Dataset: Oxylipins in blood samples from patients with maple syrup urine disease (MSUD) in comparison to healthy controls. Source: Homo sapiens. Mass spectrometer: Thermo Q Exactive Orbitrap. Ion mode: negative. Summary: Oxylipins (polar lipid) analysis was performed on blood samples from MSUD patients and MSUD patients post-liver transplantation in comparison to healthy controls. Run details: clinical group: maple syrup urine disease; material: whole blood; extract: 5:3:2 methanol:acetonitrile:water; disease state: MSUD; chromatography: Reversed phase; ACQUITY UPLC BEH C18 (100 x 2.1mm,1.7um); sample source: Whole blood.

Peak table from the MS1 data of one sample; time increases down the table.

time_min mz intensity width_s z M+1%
4.43 316.948 7.8e4 57 - -
4.44 492.235 6.3e4 3 - -
4.45 115.075 1.4e5 149 - -
4.45 496.365 1.1e5 3 1 35
4.45 128.009 1.0e5 172 - -
4.45 307.265 8.1e4 2 - -
4.45 238.932 4.4e4 95 - -
4.46 476.979 1.8e5 3 - -
4.46 392.977 1.1e5 3 - -
4.46 456.973 4.5e4 2 1 39
4.46 387.216 3.8e4 4 - -
4.47 463.271 1.1e5 3 1 34
4.48 606.303 3.4e5 3 1 31
4.48 313.239 3.2e5 4 1 22
4.48 528.287 1.4e5 3 1 29
4.48 478.294 1.3e5 3 1 27
4.48 197.154 1.0e5 6 - -
4.48 674.291 7.1e4 4 - -
4.48 563.016 5.1e4 2 - -
4.49 465.286 1.6e5 3 1 29
4.49 458.349 5.0e4 3 - -
4.49 269.249 4.8e4 3 - -
4.49 416.339 4.5e4 3 - -
4.49 452.279 6.3e4 3 - -
4.50 283.228 8.5e4 11 - -
4.50 528.310 6.5e4 2 - -
4.50 724.306 5.2e4 3 - -
4.51 656.319 2.3e5 2 1 32
4.51 271.228 2.2e5 3 1 16
4.51 578.302 1.1e5 2 1 26
4.51 277.145 3.2e5 3 1 16
4.51 345.244 4.6e4 11 - -
4.52 680.319 2.2e5 3 1 34
4.52 526.315 1.9e5 3 1 33
4.52 592.266 1.7e5 3 - -
4.52 602.303 8.5e4 3 1 33
4.52 552.310 5.3e4 2 - -
4.52 748.306 4.5e4 3 - -
4.53 622.290 6.0e4 3 - -
4.53 229.181 4.9e4 5 - -
